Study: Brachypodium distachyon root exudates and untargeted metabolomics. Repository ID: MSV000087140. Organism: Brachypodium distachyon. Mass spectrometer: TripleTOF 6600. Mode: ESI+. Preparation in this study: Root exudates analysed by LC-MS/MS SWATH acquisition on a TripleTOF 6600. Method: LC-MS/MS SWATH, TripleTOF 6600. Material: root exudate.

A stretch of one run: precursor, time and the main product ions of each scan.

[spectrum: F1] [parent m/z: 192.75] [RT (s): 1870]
mass	relative abundance
56.0490	11
70.0642	22
100.0746	100
114.0900	30
152.0346	13
174.0029	10
175.0048	11
176.0016	11
179.9949	12
189.9830	30
//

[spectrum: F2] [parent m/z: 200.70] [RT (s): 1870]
mass	relative abundance
57.9338	58
79.0198	30
100.0754	49
119.9166	41
120.9227	65
135.9473	100
137.9427	45
163.9509	42
179.9928	38
197.0627	46
//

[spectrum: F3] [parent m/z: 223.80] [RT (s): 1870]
mass	relative abundance
55.0539	9
79.0201	12
94.0640	11
103.0043	100
104.0065	14
105.0011	19
136.0724	17
142.9886	9
146.9938	70
196.0595	9
//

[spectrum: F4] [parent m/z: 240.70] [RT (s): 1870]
mass	relative abundance
58.0649	100
81.0690	29
84.0797	9
84.9581	13
123.1145	25
148.9608	51
163.9838	65
165.9805	11
196.0612	24
218.0307	39
//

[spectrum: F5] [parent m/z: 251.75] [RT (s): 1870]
mass	relative abundance
119.9159	44
120.9232	21
134.9402	42
155.8924	31
170.9149	100
172.9111	62
174.0044	36
196.0614	93
218.0298	90
234.0064	46
//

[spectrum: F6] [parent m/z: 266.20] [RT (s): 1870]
mass	relative abundance
79.0202	29
101.9484	25
117.0199	22
118.9226	30
133.9457	37
134.9395	70
136.9361	28
136.9530	32
196.0607	100
251.9786	31
//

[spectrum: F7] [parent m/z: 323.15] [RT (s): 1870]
mass	relative abundance
163.9831	24
170.9145	21
172.9117	18
179.9600	18
196.0608	100
218.0292	38
234.0070	39
251.9793	57
253.9741	21
315.2076	24
//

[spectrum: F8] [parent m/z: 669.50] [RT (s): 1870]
mass	relative abundance
196.0615	100
218.0376	25
234.0143	30
251.9800	10
391.1146	11
413.0846	37
414.0859	9
415.0811	9
429.0615	19
447.0324	16
//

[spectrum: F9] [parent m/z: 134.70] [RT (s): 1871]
mass	relative abundance
50.9721	36
57.9341	17
58.9875	100
62.9897	98
72.9368	18
74.9773	43
75.9800	14
81.9894	26
82.9909	66
84.9578	14
//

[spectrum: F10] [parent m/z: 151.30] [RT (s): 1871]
mass	relative abundance
57.9339	100
59.9294	38
61.9267	19
62.9901	39
72.9360	67
74.9354	17
119.9147	14
120.9240	20
122.9170	14
139.9386	15
//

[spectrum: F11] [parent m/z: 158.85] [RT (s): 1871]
mass	relative abundance
56.9636	8
57.9342	23
59.9293	10
61.0101	18
62.9882	13
63.9969	62
79.0203	100
119.9157	25
120.9236	17
135.9456	14
//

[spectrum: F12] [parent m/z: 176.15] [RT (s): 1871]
mass	relative abundance
57.9338	13
58.9873	6
70.0630	7
72.9366	5
79.0204	10
101.0021	100
101.9972	10
119.9150	6
120.9232	6
134.9529	19
//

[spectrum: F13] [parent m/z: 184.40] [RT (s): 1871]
mass	relative abundance
79.0200	23
84.9588	9
100.9881	8
102.9126	13
102.9689	16
108.0279	14
118.9999	15
130.9498	21
174.0047	100
175.0046	11
//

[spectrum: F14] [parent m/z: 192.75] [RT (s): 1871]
mass	relative abundance
56.0491	13
70.0649	25
100.0746	100
114.0890	26
119.9169	10
152.0359	11
174.0044	10
175.0066	11
176.0033	14
189.9811	25
//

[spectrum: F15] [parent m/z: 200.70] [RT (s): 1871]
mass	relative abundance
57.9339	61
100.0740	43
101.0779	30
119.9163	43
120.9223	52
135.9470	100
137.9409	40
163.9526	49
197.0624	40
198.0563	32
//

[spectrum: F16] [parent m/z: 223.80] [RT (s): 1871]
mass	relative abundance
79.0204	11
103.0054	100
104.0049	16
105.0018	15
130.9578	8
136.0738	11
142.9900	9
146.9941	52
148.9904	9
196.0608	8
//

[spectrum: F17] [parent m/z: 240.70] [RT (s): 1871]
mass	relative abundance
58.0651	100
81.0693	25
84.9590	12
123.1149	28
148.9616	52
163.9837	68
164.9840	11
165.9818	13
196.0614	29
218.0314	44
//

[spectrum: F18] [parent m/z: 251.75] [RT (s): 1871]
mass	relative abundance
119.9158	42
134.9405	42
155.8905	33
168.9143	48
170.9138	100
172.9112	67
174.0053	33
196.0614	92
218.0308	91
234.0077	49
//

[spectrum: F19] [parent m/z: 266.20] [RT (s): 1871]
mass	relative abundance
79.0202	26
101.9482	21
117.0205	23
118.9225	24
133.9461	32
134.9395	66
136.9358	30
136.9521	30
196.0614	100
251.9778	39
//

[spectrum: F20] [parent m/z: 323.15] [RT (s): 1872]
mass	relative abundance
163.9836	23
170.9149	23
196.0614	100
218.0310	39
234.0075	40
245.1030	35
249.9763	19
251.9794	55
253.9755	26
315.2089	24
//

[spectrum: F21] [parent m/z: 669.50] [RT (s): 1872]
mass	relative abundance
196.0621	100
218.0389	24
234.0147	28
251.9807	10
391.1158	11
413.0854	37
415.0829	9
429.0628	19
447.0336	17
465.2759	10
//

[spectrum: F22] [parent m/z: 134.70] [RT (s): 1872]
mass	relative abundance
50.9722	35
57.9340	20
58.9877	100
62.9898	96
72.9370	21
74.9769	35
81.9896	27
82.9913	60
84.9583	14
101.9969	12
//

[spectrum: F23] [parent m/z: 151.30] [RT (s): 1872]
mass	relative abundance
57.9343	100
59.9295	47
61.9268	18
62.9898	35
72.9362	66
74.9353	17
119.9158	15
120.9221	16
135.9475	17
139.9397	15
//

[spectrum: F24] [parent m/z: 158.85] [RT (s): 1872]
mass	relative abundance
56.9645	6
57.9340	20
59.9291	7
61.0094	16
62.9892	10
63.9968	55
79.0208	100
119.9169	16
120.9234	18
135.9465	11
//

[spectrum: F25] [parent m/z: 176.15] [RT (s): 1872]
mass	relative abundance
56.9412	7
57.9330	13
79.0198	18
101.0025	100
101.9197	8
101.9975	9
102.9274	8
119.9161	8
120.9229	9
134.9541	21
//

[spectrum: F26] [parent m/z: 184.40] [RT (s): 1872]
mass	relative abundance
79.0202	22
84.9580	9
102.9130	12
102.9685	10
108.0281	11
114.0901	10
118.9995	14
130.9511	29
174.0051	100
175.0065	13
//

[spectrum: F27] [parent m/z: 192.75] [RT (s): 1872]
mass	relative abundance
56.0495	12
70.0640	23
100.0748	100
114.0897	30
118.9228	10
119.9178	10
152.0355	15
174.0045	10
176.0013	12
189.9817	24
//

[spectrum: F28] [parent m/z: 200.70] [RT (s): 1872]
mass	relative abundance
57.9341	74
59.9291	27
100.0735	52
119.9152	40
120.9222	61
135.9478	100
137.9432	51
163.9529	43
197.0641	35
198.0591	48
//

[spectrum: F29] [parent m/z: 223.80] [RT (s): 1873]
mass	relative abundance
79.0201	12
100.9888	9
103.0047	100
104.0058	15
105.0023	18
130.9593	8
142.9881	7
146.9931	61
147.9933	9
148.9899	13
//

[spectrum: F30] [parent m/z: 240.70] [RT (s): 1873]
mass	relative abundance
58.0650	100
81.0686	29
84.0797	8
84.9590	14
123.1154	27
148.9610	34
163.9838	42
164.9849	8
196.0611	22
218.0304	35
//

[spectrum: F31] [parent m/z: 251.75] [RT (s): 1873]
mass	relative abundance
119.9156	41
134.9466	54
153.8918	34
155.8906	35
168.9146	48
170.9146	100
172.9113	68
196.0605	98
218.0311	89
234.0070	48
//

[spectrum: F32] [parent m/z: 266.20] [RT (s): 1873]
mass	relative abundance
79.0204	34
101.9484	22
117.0201	20
118.9229	28
133.9464	31
134.9388	81
136.9357	26
136.9531	36
196.0609	100
251.9787	36
//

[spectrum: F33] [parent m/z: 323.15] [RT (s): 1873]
mass	relative abundance
163.9835	22
170.9149	18
196.0618	100
218.0300	40
234.0077	43
237.1294	25
249.9784	21
251.9792	58
253.9757	23
315.2092	18
//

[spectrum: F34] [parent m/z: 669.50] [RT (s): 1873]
mass	relative abundance
196.0616	100
218.0384	24
234.0145	29
251.9801	10
391.1139	11
413.0844	38
414.0864	10
429.0620	19
447.0327	18
509.2978	10
//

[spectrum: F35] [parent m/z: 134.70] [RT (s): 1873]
mass	relative abundance
50.9721	35
57.9340	16
58.9876	100
62.9899	87
72.9367	15
74.9772	38
75.9800	15
81.9895	25
82.9908	58
84.9583	12
//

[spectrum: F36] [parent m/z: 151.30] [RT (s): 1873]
mass	relative abundance
57.9343	100
59.9297	39
61.0103	15
61.9273	15
62.9894	30
72.9362	64
74.9368	21
120.9229	15
135.9463	15
139.9375	14
//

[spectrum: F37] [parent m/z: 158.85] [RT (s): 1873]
mass	relative abundance
57.9343	23
58.0641	8
59.9286	9
61.0103	13
62.9898	12
63.9973	60
79.0204	100
119.9162	18
120.9245	19
135.9468	13
//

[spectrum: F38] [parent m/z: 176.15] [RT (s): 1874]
mass	relative abundance
55.9332	6
57.9342	21
70.0643	9
79.0204	19
101.0025	100
101.9208	6
101.9967	11
120.9224	8
134.9545	25
135.9475	11
//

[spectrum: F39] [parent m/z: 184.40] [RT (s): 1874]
mass	relative abundance
79.0202	21
102.9135	13
102.9681	12
108.0285	10
114.0900	13
118.9995	13
130.9499	22
174.0054	100
175.0060	11
181.9533	10
//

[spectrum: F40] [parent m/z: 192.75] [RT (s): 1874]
mass	relative abundance
56.0499	11
70.0651	23
79.0196	11
100.0751	100
114.0907	30
118.9231	11
152.0368	12
174.0046	10
176.0028	12
189.9823	21
//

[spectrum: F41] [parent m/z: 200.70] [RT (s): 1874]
mass	relative abundance
57.9346	58
79.0201	24
100.0741	39
119.9162	34
120.9225	59
135.9465	100
137.9428	46
163.9525	34
197.0632	41
198.0600	25
//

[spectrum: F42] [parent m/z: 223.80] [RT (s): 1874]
mass	relative abundance
79.0204	17
87.9820	10
103.0055	100
104.0071	16
105.0028	14
130.9599	7
146.9939	53
148.9913	10
177.0208	10
192.0411	9
//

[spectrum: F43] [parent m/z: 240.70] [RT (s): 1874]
mass	relative abundance
58.0652	100
81.0688	28
84.9590	14
123.1153	25
148.9604	36
163.9838	47
165.9788	8
174.0049	8
196.0607	17
218.0295	25
//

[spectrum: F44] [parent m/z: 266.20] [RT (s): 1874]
mass	relative abundance
79.0207	33
101.9482	19
118.9230	24
133.9467	29
134.9398	73
136.9360	24
136.9535	33
195.1361	21
196.0620	100
251.9796	20
//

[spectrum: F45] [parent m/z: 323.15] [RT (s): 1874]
mass	relative abundance
79.0202	21
163.9841	22
170.9155	26
196.0619	100
218.0306	55
234.0076	39
237.1314	26
249.9794	21
251.9806	59
253.9759	25
//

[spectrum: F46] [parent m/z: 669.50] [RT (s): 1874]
mass	relative abundance
196.0619	100
218.0390	25
234.0147	28
311.1481	18
389.0875	18
391.1000	17
413.0854	36
429.0622	15
447.0331	17
525.2742	16
//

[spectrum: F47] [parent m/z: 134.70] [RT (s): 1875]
mass	relative abundance
50.9721	30
57.9343	18
58.9878	100
62.9898	89
72.9380	18
74.9772	35
75.9803	14
78.0123	12
81.9896	26
82.9908	50
//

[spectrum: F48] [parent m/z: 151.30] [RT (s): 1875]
mass	relative abundance
57.9342	100
59.9294	48
61.9274	17
62.9899	44
72.9361	77
74.9367	19
119.9149	16
120.9221	24
135.9467	17
137.9416	17
//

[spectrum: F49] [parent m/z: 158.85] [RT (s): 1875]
mass	relative abundance
57.9347	25
59.9295	7
61.0106	14
62.0177	7
62.9891	9
63.9972	59
79.0205	100
119.9149	18
120.9235	14
135.9463	12
//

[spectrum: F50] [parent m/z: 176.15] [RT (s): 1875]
mass	relative abundance
57.9340	17
58.9866	7
70.0640	8
79.0201	14
101.0020	100
101.9209	6
101.9964	9
120.9241	7
134.9536	24
135.9474	7
//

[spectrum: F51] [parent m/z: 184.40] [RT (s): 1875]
mass	relative abundance
79.0205	20
100.9892	8
102.9121	12
102.9670	13
108.0276	9
119.0011	13
130.9506	17
174.0051	100
175.0065	10
181.9532	9
//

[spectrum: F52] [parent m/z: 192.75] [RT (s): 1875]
mass	relative abundance
56.0494	12
70.0641	21
100.0748	100
108.0086	7
114.0896	26
152.0346	15
174.0054	10
175.0049	7
176.0028	9
189.9829	19
//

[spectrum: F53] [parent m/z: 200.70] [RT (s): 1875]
mass	relative abundance
57.9341	54
100.0752	47
101.0769	27
119.9146	33
120.9230	49
135.9472	100
137.9424	31
163.9516	45
197.0659	45
198.0583	39
//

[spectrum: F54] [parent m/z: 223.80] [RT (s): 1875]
mass	relative abundance
79.0202	41
100.9896	9
103.0055	100
104.0056	15
105.0017	15
146.9938	54
147.9946	9
148.9901	9
177.0204	47
192.0429	52
//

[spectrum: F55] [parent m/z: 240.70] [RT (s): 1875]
mass	relative abundance
58.0651	100
81.0694	26
84.9589	8
123.1148	28
140.1413	7
148.9611	36
163.9838	40
164.9829	8
196.0619	12
218.0294	21
//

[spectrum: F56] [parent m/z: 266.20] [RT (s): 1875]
mass	relative abundance
79.0205	28
101.9493	18
118.9230	18
133.9474	20
134.9387	50
136.9355	18
136.9531	21
195.1351	65
196.0615	100
218.0308	18
//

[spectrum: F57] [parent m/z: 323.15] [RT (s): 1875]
mass	relative abundance
79.0206	100
163.9834	23
170.9151	38
172.9105	26
195.1354	62
196.0613	86
218.0311	73
234.0073	34
239.0561	25
251.9805	54
//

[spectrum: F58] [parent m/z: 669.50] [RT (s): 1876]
mass	relative abundance
196.0619	100
218.0389	26
234.0150	29
277.1374	42
293.1102	24
311.1485	37
355.1375	28
389.0873	37
391.0918	24
413.0857	31
//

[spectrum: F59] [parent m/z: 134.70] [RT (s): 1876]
mass	relative abundance
50.9725	30
57.9342	19
58.9876	100
62.9895	92
72.9373	16
74.9777	37
75.9791	14
78.0126	13
81.9898	26
82.9911	62
//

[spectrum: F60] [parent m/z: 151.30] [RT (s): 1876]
mass	relative abundance
55.9341	14
57.9342	100
59.9298	46
61.9272	17
62.9895	31
72.9369	60
74.9358	20
119.9147	15
120.9225	14
139.9390	13
//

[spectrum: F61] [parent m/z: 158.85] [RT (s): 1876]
mass	relative abundance
57.9335	16
59.9302	7
61.0093	12
62.0179	6
62.9896	9
63.9972	53
79.0205	100
119.9160	14
120.9230	10
135.9462	8
//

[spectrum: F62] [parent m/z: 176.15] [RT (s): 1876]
mass	relative abundance
57.9340	14
58.9865	6
79.0200	15
101.0015	100
101.9987	8
102.9263	8
119.9145	6
120.9217	7
134.9523	20
135.9481	7
//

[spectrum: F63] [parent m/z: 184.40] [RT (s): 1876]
mass	relative abundance
57.9341	10
79.0199	22
84.9581	8
102.9124	13
102.9675	11
104.9281	12
108.0280	10
118.9992	10
130.9516	18
174.0049	100
//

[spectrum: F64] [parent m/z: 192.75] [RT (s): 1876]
mass	relative abundance
56.0490	9
70.0644	25
79.0200	6
100.0745	100
108.0102	7
114.0901	29
152.0347	14
175.0070	7
176.0024	8
189.9816	13
//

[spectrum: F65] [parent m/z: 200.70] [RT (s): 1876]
mass	relative abundance
57.9340	61
100.0726	45
101.0779	27
119.9166	45
120.9230	59
135.9460	100
137.9406	39
163.9521	34
197.0645	62
198.0588	39
//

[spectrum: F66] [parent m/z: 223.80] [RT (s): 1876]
mass	relative abundance
63.9964	11
79.0200	49
103.0046	100
104.0064	16
105.0008	19
142.9921	10
146.9933	55
161.9948	12
177.0192	55
192.0436	55
//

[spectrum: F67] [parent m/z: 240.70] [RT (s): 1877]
mass	relative abundance
58.0649	100
81.0688	28
84.9586	12
123.1146	28
140.1419	8
148.9608	35
163.9840	51
164.9836	8
196.0606	14
218.0301	24
//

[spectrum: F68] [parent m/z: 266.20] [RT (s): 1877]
mass	relative abundance
79.0209	26
100.0749	15
101.9483	16
118.9226	15
134.9393	40
136.9341	19
136.9539	21
195.1350	65
196.0615	100
218.0311	23
//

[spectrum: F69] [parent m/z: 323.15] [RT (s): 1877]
mass	relative abundance
79.0205	68
163.9840	29
170.9142	36
172.9109	26
195.1356	41
196.0615	100
218.0305	66
234.0080	36
251.9796	63
253.9755	23
//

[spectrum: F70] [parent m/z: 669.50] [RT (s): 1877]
mass	relative abundance
196.0616	100
218.0385	26
234.0146	28
277.1367	36
293.1104	20
311.1479	34
355.1366	27
389.0865	34
391.0912	23
413.0852	29
//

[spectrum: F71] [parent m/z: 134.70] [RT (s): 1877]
mass	relative abundance
50.9719	35
57.9339	16
58.9876	100
62.9896	91
72.9368	17
73.9736	13
74.9772	45
81.9899	25
82.9909	58
102.9683	14
//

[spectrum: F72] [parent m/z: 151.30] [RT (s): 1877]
mass	relative abundance
57.9346	100
59.9294	51
61.9269	21
62.9903	40
72.9363	49
74.9365	22
78.0135	16
119.9161	18
120.9237	20
135.9473	14
//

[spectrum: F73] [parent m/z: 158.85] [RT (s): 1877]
mass	relative abundance
57.9338	19
58.0643	7
59.9290	8
61.0099	17
62.9887	11
63.9971	58
79.0206	100
119.9164	18
120.9234	13
135.9456	11
//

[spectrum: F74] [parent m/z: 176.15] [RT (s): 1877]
mass	relative abundance
57.9340	13
58.9862	5
70.0629	7
79.0196	18
101.0020	100
101.9968	8
120.9233	6
132.9371	5
134.9526	23
135.9480	9
//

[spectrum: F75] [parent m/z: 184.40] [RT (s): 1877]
mass	relative abundance
79.0202	24
84.9585	8
100.9893	11
102.9130	13
102.9681	12
108.0279	12
119.0001	17
130.9522	19
174.0058	100
175.0054	10
//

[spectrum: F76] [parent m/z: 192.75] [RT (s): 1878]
mass	relative abundance
56.0491	11
70.0643	22
79.0202	8
100.0748	100
114.0902	26
152.0352	15
174.0044	10
175.0067	9
176.0009	9
189.9821	21
//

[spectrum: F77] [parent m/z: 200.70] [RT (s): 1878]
mass	relative abundance
57.9342	67
100.0737	43
101.0781	38
119.9147	45
120.9231	60
135.9459	100
137.9426	45
163.9514	46
197.0612	55
198.0595	34
//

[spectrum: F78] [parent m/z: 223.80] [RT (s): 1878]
mass	relative abundance
79.0202	28
87.9810	9
103.0046	100
104.0053	17
105.0028	19
146.9948	74
148.9917	8
177.0200	18
192.0432	22
196.0614	9
//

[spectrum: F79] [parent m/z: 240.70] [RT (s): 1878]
mass	relative abundance
58.0653	100
81.0696	28
84.9586	13
123.1149	29
148.9613	49
163.9845	63
165.9808	11
174.0060	11
196.0613	24
218.0321	35
//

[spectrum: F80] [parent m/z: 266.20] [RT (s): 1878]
mass	relative abundance
79.0206	30
117.0199	23
133.9470	24
134.9396	65
136.9363	28
136.9538	30
180.9815	22
196.0619	100
218.0313	29
251.9802	26
//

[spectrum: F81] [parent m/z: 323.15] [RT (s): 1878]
mass	relative abundance
79.0208	16
163.9839	24
170.9150	27
172.9122	21
196.0613	100
218.0307	53
234.0074	44
249.9772	21
251.9801	63
253.9744	25
//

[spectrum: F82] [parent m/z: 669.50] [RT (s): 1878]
mass	relative abundance
196.0621	100
218.0389	25
234.0149	30
251.9805	10
311.1485	11
389.0877	11
391.1068	15
413.0856	34
429.0634	18
447.0328	17
//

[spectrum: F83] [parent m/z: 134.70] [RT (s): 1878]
mass	relative abundance
50.9720	37
57.9341	19
58.9877	100
62.9895	100
72.9372	15
74.9768	38
75.9801	15
78.0119	13
81.9901	22
82.9914	58
//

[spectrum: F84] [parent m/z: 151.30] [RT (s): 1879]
mass	relative abundance
57.9346	100
59.9295	47
61.0100	13
61.9266	12
62.9892	30
72.9366	67
74.9354	15
119.9148	12
120.9224	16
135.9460	13
//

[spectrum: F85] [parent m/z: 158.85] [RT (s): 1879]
mass	relative abundance
57.9341	27
59.9295	10
61.0099	13
62.0171	8
62.9887	9
63.9969	63
79.0204	100
119.9166	24
120.9240	16
135.9465	12
//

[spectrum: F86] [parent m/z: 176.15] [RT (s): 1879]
mass	relative abundance
57.9339	17
59.9287	6
70.0647	8
79.0199	12
101.0013	100
101.9206	6
101.9973	8
120.9225	8
134.9533	16
135.9453	9
//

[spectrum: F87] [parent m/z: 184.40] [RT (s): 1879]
mass	relative abundance
79.0198	23
84.9579	9
102.9136	12
102.9684	15
108.0268	10
119.0000	15
130.9505	21
174.0042	100
175.0043	10
181.9505	8
//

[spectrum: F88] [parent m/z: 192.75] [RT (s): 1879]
mass	relative abundance
56.0493	12
70.0645	23
100.0743	100
114.0904	33
118.9212	9
119.9171	10
152.0370	11
174.0054	9
176.0010	11
189.9815	28
//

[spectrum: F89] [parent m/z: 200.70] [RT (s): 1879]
mass	relative abundance
57.9341	59
59.9294	26
100.0754	43
119.9156	47
120.9234	55
135.9469	100
137.9415	35
163.9534	42
197.0636	66
198.0588	26
//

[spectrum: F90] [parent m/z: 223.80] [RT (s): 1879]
mass	relative abundance
79.0200	9
87.9811	10
100.9878	10
103.0054	100
104.0056	14
105.0009	14
130.9596	9
146.9939	59
147.9942	11
196.0625	12
//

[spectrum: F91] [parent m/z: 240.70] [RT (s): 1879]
mass	relative abundance
58.0652	100
81.0688	30
84.9588	14
123.1139	26
148.9602	47
163.9835	68
164.9848	11
165.9811	11
196.0623	24
218.0305	34
//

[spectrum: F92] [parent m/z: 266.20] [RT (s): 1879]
mass	relative abundance
79.0204	29
118.9230	23
133.9463	26
134.9394	65
136.9358	27
136.9522	32
196.0619	100
218.0305	60
234.0064	42
251.9795	27
//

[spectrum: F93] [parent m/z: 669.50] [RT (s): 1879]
mass	relative abundance
196.0618	100
218.0376	24
234.0147	29
251.9800	10
391.1128	11
413.0845	38
414.0862	10
415.0815	9
429.0628	19
447.0317	17
//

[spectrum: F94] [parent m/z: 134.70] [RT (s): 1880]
mass	relative abundance
50.9722	32
57.9338	17
58.9877	100
62.9897	89
74.9775	43
75.9800	14
81.9898	22
82.9914	51
84.9596	13
101.9964	13
//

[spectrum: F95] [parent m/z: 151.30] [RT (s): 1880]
mass	relative abundance
57.9336	100
59.9289	45
61.9265	20
62.9895	42
72.9358	30
74.9352	23
119.9156	16
120.9228	21
135.9468	16
137.9400	17
//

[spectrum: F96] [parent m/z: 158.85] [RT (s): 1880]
mass	relative abundance
57.9340	25
59.9294	10
61.0101	18
62.0179	9
62.9893	11
63.9974	60
79.0203	100
119.9157	19
120.9219	16
135.9465	11
//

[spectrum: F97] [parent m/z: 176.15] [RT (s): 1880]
mass	relative abundance
57.9338	18
70.0630	7
79.0205	13
101.0020	100
101.9190	4
101.9980	12
119.9173	5
120.9233	5
134.9514	13
135.9472	5
//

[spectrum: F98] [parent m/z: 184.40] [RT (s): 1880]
mass	relative abundance
57.9337	8
79.0202	16
84.9572	11
102.9146	14
102.9678	14
108.0273	11
118.9998	14
130.9502	15
174.0048	100
175.0045	12
//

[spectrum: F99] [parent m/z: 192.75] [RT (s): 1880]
mass	relative abundance
56.0490	12
70.0643	24
72.9365	9
100.0748	100
114.0895	27
152.0343	11
174.0059	9
175.0051	8
176.0025	10
189.9801	21
//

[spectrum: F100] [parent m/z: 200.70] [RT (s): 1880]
mass	relative abundance
57.9341	77
100.0742	49
101.0768	30
119.9151	51
120.9238	51
135.9465	100
137.9417	44
163.9515	35
197.0619	51
198.0561	37
//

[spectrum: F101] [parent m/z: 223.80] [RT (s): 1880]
mass	relative abundance
79.0201	8
87.9815	7
100.9895	8
103.0049	100
104.0049	17
105.0020	15
146.9941	69
147.9942	10
148.9912	10
196.0606	11
//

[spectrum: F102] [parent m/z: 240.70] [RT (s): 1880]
mass	relative abundance
58.0651	100
81.0688	27
84.9583	17
123.1156	27
148.9620	37
163.9837	49
164.9850	8
165.9808	9
196.0611	17
218.0295	30
//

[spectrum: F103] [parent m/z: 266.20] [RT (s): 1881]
mass	relative abundance
79.0203	40
117.0206	27
133.9458	32
134.9393	98
136.9351	43
136.9537	45
196.0611	100
218.0296	94
234.0068	73
251.9790	33
//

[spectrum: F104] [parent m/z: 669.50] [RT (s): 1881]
mass	relative abundance
196.0619	100
218.0383	24
234.0141	28
251.9805	11
391.1155	10
413.0848	36
414.0859	9
415.0825	9
429.0618	19
447.0328	16
//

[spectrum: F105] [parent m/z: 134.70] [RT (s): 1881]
mass	relative abundance
50.9722	36
57.9339	17
58.9876	100
62.9896	83
74.9776	42
75.9796	14
78.0130	13
81.9893	26
82.9906	56
101.9970	13
//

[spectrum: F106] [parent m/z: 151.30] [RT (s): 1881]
mass	relative abundance
57.9344	100
59.9290	50
61.9260	15
62.9900	33
72.9364	23
74.9356	23
78.0126	14
119.9161	18
120.9224	18
135.9467	17
//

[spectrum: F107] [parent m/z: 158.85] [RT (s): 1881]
mass	relative abundance
57.9342	17
58.0656	10
59.9291	8
61.0098	11
62.9898	7
63.9967	39
79.0210	100
119.9170	15
120.9237	14
135.9446	11
//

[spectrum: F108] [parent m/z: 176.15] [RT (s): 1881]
mass	relative abundance
57.9336	18
58.9864	6
70.0642	7
72.9351	7
79.0211	13
101.0019	100
101.9989	10
120.9228	7
134.9535	15
135.9464	9
//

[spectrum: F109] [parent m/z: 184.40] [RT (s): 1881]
mass	relative abundance
79.0205	23
84.9575	9
100.9893	8
102.9128	12
102.9680	14
108.0288	10
118.9994	14
130.9497	19
174.0051	100
175.0063	13
//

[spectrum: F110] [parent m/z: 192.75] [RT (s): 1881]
mass	relative abundance
56.0495	14
70.0644	21
100.0748	100
114.0893	32
118.9228	11
152.0358	14
174.0038	9
175.0056	10
176.0017	11
189.9825	24
//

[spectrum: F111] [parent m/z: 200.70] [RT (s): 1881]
mass	relative abundance
57.9339	65
100.0741	47
101.0763	25
119.9156	54
120.9224	71
135.9468	100
137.9422	42
163.9526	38
197.0637	44
198.0579	34
//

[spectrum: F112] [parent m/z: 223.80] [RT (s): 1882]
mass	relative abundance
79.0197	9
87.9814	8
100.9890	9
103.0052	100
104.0062	13
105.0024	17
146.9943	60
147.9932	10
148.9901	10
196.0638	7
//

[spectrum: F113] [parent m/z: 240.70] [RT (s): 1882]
mass	relative abundance
58.0648	100
81.0690	27
84.0796	7
84.9588	17
123.1154	24
148.9609	36
163.9838	40
164.9843	8
196.0603	17
218.0306	26
//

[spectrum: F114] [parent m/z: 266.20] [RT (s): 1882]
mass	relative abundance
79.0205	35
119.0473	28
133.9464	29
134.9387	85
136.9349	32
136.9533	40
196.0614	100
218.0294	40
234.0082	35
251.9794	26
//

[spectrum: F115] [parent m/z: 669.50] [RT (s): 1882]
mass	relative abundance
119.0480	18
196.0621	100
218.0377	24
234.0144	27
251.9806	11
413.0856	34
425.1501	24
429.0627	16
441.1244	16
447.0321	15
//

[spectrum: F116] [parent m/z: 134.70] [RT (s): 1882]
mass	relative abundance
50.9722	36
57.9341	21
58.9877	100
62.9897	95
74.9768	41
75.9798	16
78.0120	12
81.9894	29
82.9904	63
86.9563	13
//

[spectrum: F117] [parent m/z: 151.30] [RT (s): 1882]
mass	relative abundance
55.9336	22
57.9343	100
59.9291	54
61.9270	18
62.9887	32
72.9361	78
74.9359	22
120.9239	18
122.9189	18
139.9382	18
//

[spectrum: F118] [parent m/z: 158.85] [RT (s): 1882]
mass	relative abundance
57.9341	23
58.0650	8
59.9297	9
61.0101	14
62.9890	11
63.9975	55
79.0203	100
119.9160	20
120.9230	14
135.9455	12
//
